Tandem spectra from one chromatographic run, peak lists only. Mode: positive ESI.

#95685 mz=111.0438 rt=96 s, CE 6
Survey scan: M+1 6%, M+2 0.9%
110.0701:2 111.0436:100 111.0791:8

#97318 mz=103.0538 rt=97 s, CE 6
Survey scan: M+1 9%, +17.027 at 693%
102.0518:6 103.0390:41 103.0533:100

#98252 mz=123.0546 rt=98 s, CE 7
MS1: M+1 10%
106.0273:7 107.0301:8 123.0546:100

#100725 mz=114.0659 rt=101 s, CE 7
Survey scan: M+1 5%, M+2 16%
113.9623:2 114.0651:100 114.0881:7 114.1072:4

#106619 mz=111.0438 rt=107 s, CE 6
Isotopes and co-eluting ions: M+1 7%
110.0701:3 111.0440:100 111.0813:4

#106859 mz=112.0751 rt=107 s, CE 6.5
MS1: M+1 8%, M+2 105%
111.0436:100 111.0800:7 111.9829:2 112.0483:38 112.0753:86 112.1176:1

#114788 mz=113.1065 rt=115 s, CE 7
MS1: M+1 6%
112.0455:15 112.0748:7 113.0468:5 113.0573:5 113.0752:2 113.1065:100

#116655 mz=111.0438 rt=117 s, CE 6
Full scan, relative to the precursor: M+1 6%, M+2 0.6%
110.0698:1 110.0956:3 111.0439:100

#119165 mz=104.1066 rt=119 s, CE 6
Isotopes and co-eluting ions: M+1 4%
103.0536:1 104.1067:100

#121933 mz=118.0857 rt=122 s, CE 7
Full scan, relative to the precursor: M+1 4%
118.0857:100 118.1261:1

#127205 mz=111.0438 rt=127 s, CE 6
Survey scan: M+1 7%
110.0963:1 111.0439:100 111.0802:11

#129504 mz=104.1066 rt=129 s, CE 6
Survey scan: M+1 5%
103.0532:1 104.1064:100

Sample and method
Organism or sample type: Homo sapiens
Instrument: Agilent 6550 QTOF
This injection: clinical group: unexplained infertility; method: RPLC positive mode; material: follicular fluid; fertility status: UI; sample source: Follicular fluid
Title: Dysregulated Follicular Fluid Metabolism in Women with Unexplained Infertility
